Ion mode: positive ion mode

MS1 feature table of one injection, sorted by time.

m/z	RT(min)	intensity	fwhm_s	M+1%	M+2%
374.827	19.06	7.4e4	8	-	-
664.795	19.06	6.7e4	6	-	-
534.761	19.06	6.7e4	8	-	-
680.767	19.06	6.2e4	8	-	-
702.749	19.06	5.5e4	8	-	-
578.750	19.06	4.7e4	8	-	-
352.845	19.06	4.4e4	11	-	-
786.732	19.06	4.4e4	6	-	-
662.732	19.06	4.4e4	8	-	-
414.819	19.06	4.4e4	6	-	-
724.732	19.06	4.3e4	6	-	-
428.796	19.09	1.9e5	11	-	-
308.855	19.09	1.3e5	11	-	-
144.923	19.09	1.1e5	11	-	-
240.886	19.09	8.5e4	12	-	-
472.786	19.09	8.3e4	11	-	-
534.786	19.09	6.0e4	11	-	-
390.801	19.09	5.7e4	12	-	-
616.705	19.09	5.4e4	8	-	-
718.724	19.09	4.6e4	11	-	-
618.767	19.09	4.3e4	11	-	-
430.794	19.09	4.2e4	9	-	-
388.803	19.11	3.2e5	11	-	-
328.865	19.11	2.2e5	11	-	-
80.954	19.11	1.8e5	23	-	-
512.805	19.11	1.3e5	11	-	-
510.742	19.11	1.1e5	11	-	-
574.805	19.11	1.0e5	11	-	-
596.787	19.11	8.5e4	8	-	-
284.875	19.11	6.4e4	11	-	-
696.741	19.11	5.3e4	8	-	-
550.736	19.11	5.3e4	9	-	-
634.742	19.11	5.0e4	11	-	-
594.724	19.11	4.6e4	8	-	-
656.724	19.11	4.3e4	8	-	-
366.821	19.14	2.6e5	14	-	-
244.883	19.14	1.6e5	14	-	-
324.829	19.14	1.5e5	12	-	-
444.770	19.14	1.3e5	11	-	-
428.821	19.14	1.3e5	14	-	-
450.804	19.14	1.1e5	12	-	-
488.760	19.14	8.0e4	11	-	-
612.760	19.14	7.5e4	11	-	-
550.760	19.14	6.3e4	9	-	-
208.154	19.14	5.4e4	72	-	-
650.715	19.14	5.2e4	11	-	-
712.715	19.14	5.1e4	18	-	-
160.847	19.14	5.0e4	14	-	-
368.819	19.14	4.8e4	12	-	-
734.698	19.14	4.8e4	8	-	-
306.883	19.14	4.4e4	15	-	-
184.073	19.14	4.4e4	57	-	-
632.679	19.14	4.3e4	11	-	-
512.740	19.14	4.2e4	8	-	-
156.945	19.14	4.1e4	28	-	-
404.777	19.16	2.2e5	14	-	-
344.839	19.16	2.1e5	17	-	-
444.795	19.16	1.7e5	18	-	-
528.779	19.16	1.1e5	12	-	-
526.716	19.16	1.1e5	11	-	-
590.778	19.16	9.7e4	14	-	-
628.734	19.16	9.2e4	12	-	-
164.898	19.16	7.7e4	23	-	-
750.671	19.16	5.6e4	11	-	-
406.775	19.16	5.2e4	15	-	-
202.180	19.16	5.2e4	74	-	-
176.866	19.16	4.5e4	25	-	-
338.805	19.19	4.6e5	18	-	-
160.908	19.19	1.1e5	18	-	-
466.778	19.19	1.1e5	14	-	-
460.744	19.19	9.6e4	15	-	-
542.690	19.19	7.6e4	17	-	-
504.734	19.19	7.2e4	14	-	-
90.055	19.19	5.6e4	74	-	-
666.690	19.19	5.2e4	12	-	-
544.688	19.19	4.4e4	9	-	-
382.795	19.21	2.9e5	18	-	-
340.803	19.21	1.4e5	15	-	-
544.752	19.21	1.2e5	17	-	-
606.752	19.21	1.1e5	20	-	-
384.793	19.21	9.1e4	17	-	-
160.907	19.21	8.5e4	18	-	-
476.718	19.21	7.6e4	23	-	-
728.690	19.21	7.2e4	11	-	-
582.708	19.21	6.9e4	25	-	-
566.733	19.21	6.1e4	12	-	-
766.646	19.21	5.4e4	14	-	-
422.749	19.21	5.2e4	23	-	-
160.848	19.21	5.0e4	15	-	-
446.793	19.21	4.7e4	14	-	-
646.706	19.21	4.7e4	25	-	-
546.751	19.21	4.2e4	15	-	-
260.857	19.24	4.1e5	21	-	-
360.813	19.24	2.7e5	22	-	-
218.866	19.24	2.7e5	23	-	-
420.751	19.24	1.9e5	17	-	-
644.708	19.24	9.7e4	20	-	-
262.855	19.24	9.0e4	22	-	-
482.752	19.24	9.0e4	20	-	-
322.857	19.24	8.1e4	18	-	-
